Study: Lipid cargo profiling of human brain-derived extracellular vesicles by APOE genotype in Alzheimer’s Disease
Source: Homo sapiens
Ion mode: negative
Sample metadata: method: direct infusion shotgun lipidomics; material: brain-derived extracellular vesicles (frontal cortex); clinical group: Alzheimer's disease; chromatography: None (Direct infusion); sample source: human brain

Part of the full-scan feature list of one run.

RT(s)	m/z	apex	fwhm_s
127	859.628	4.3e4	4
127	782.548	4.2e4	9
127	762.507	4.9e4	13
128	720.940	3.0e4	4
129	728.479	3.8e4	5
129	802.960	3.5e4	3
129	892.534	8.1e4	9
129	828.541	6.8e4	11
129	715.004	5.2e4	7
129	661.547	5.2e4	21
129	867.596	5.0e4	14
129	642.946	4.9e4	8
129	881.520	4.4e4	4
129	660.524	4.4e4	14
129	694.957	4.1e4	6
129	630.551	4.0e4	4
129	876.652	3.9e4	5
129	927.939	3.5e4	6
130	652.480	2.8e4	6
131	592.363	7.8e4	4
131	692.943	7.6e4	3
131	890.603	6.4e4	14
131	724.487	5.7e4	3
131	676.949	5.3e4	5
131	711.627	4.8e4	3
131	820.951	4.7e4	14
131	819.553	4.6e4	13
131	976.931	4.6e4	4
131	890.686	4.4e4	4
131	711.479	4.3e4	5
131	570.466	4.2e4	4
132	986.937	3.3e4	4
135	920.926	3.4e4	3
135	602.530	3.3e4	5
136	735.522	5.5e4	17
136	890.669	4.6e4	6
136	823.566	4.6e4	12
136	855.506	4.5e4	7
136	677.492	3.3e4	4
136	889.582	2.8e4	5
136	737.493	7.7e4	7
136	755.543	6.5e4	4
136	780.517	6.1e4	7
136	875.613	5.6e4	9
136	865.504	5.6e4	7
136	909.647	5.4e4	5
136	746.511	5.3e4	7
136	931.639	5.3e4	7
136	876.588	5.1e4	4
136	865.573	5.0e4	7
136	702.545	4.7e4	6
136	794.951	4.6e4	11
136	839.642	4.6e4	7
136	842.552	4.4e4	13
136	798.531	4.3e4	2
136	836.849	4.2e4	9
136	832.609	4.1e4	6
136	886.655	4.0e4	3
136	838.525	3.8e4	6
136	763.527	3.7e4	8
137	749.533	6.7e4	8
137	777.565	5.5e4	13
137	729.545	4.8e4	6
137	729.490	4.4e4	7
137	779.520	4.3e4	5
137	764.538	4.0e4	4
138	727.529	5.5e4	6
138	854.521	5.4e4	6
138	728.525	4.9e4	5
138	826.583	4.8e4	5
138	828.505	4.7e4	5
138	810.494	3.7e4	3
138	754.942	4.5e4	13
138	762.507	4.4e4	9
138	847.627	4.0e4	5
138	718.540	3.9e4	4
138	854.936	3.1e4	4
139	935.670	6.9e4	6
139	609.950	6.2e4	7
139	658.572	6.0e4	8
139	815.528	5.9e4	2
139	751.529	5.8e4	5
139	620.357	5.5e4	8
139	859.628	5.4e4	5
139	657.505	4.9e4	3
139	560.591	4.7e4	11
139	866.660	4.6e4	4
139	802.960	4.6e4	8
139	612.477	4.2e4	5
139	757.467	4.2e4	7
139	837.948	4.0e4	9
139	837.624	3.8e4	5
139	694.957	3.8e4	4
140	805.543	5.8e4	7
140	837.585	4.2e4	5
140	852.664	4.0e4	5
140	601.461	3.6e4	9
140	909.873	3.3e4	5
140	992.866	3.2e4	8
141	863.613	5.3e4	9
